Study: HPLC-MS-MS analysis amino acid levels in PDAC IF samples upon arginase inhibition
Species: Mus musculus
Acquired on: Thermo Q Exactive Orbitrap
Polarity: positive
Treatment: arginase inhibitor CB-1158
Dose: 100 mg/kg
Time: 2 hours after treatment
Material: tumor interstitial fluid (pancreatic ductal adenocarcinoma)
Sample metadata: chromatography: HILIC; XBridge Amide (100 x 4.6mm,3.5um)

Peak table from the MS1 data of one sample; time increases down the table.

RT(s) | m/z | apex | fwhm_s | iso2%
443 | 454.743 | 5.4e4 | 13 | -
445 | 242.099 | 7.8e5 | 10 | -
445 | 258.073 | 7.6e5 | 8 | -
445 | 190.996 | 4.3e5 | 8 | -
445 | 170.081 | 4.0e5 | 10 | -
445 | 408.177 | 3.0e5 | 8 | -
445 | 139.127 | 2.8e5 | 18 | -
445 | 418.204 | 2.6e5 | 8 | -
445 | 317.218 | 2.3e5 | 10 | -
445 | 259.165 | 2.1e5 | 8 | -
445 | 210.050 | 2.1e5 | 10 | -
445 | 132.113 | 2.0e5 | 15 | -
445 | 226.024 | 1.8e5 | 10 | -
445 | 279.133 | 1.7e5 | 13 | -
445 | 114.072 | 1.7e5 | 8 | -
445 | 175.023 | 1.4e5 | 8 | -
445 | 166.163 | 1.4e5 | 7 | -
445 | 220.077 | 1.3e5 | 10 | -
445 | 243.133 | 9.8e4 | 14 | -
445 | 165.091 | 8.0e4 | 10 | -
445 | 178.143 | 7.1e4 | 11 | -
445 | 230.033 | 6.7e4 | 13 | -
445 | 116.891 | 6.3e4 | 17 | -
446 | 117.113 | 8.0e5 | 11 | -
446 | 132.812 | 4.4e5 | 18 | -
446 | 140.125 | 4.4e5 | 8 | -
446 | 131.398 | 4.3e5 | 18 | -
446 | 339.132 | 3.4e5 | 15 | -
446 | 223.034 | 3.2e5 | 8 | -
446 | 139.061 | 2.4e5 | 11 | -
446 | 138.357 | 2.2e5 | 13 | -
446 | 139.137 | 2.0e5 | 20 | -
446 | 100.076 | 2.0e5 | 34 | -
446 | 339.163 | 1.4e5 | 8 | -
446 | 175.028 | 1.3e5 | 8 | -
446 | 239.008 | 1.2e5 | 7 | -
446 | 127.016 | 1.2e5 | 8 | -
446 | 160.097 | 9.0e4 | 31 | -
446 | 259.105 | 7.9e4 | 14 | -
446 | 125.076 | 7.9e4 | 24 | -
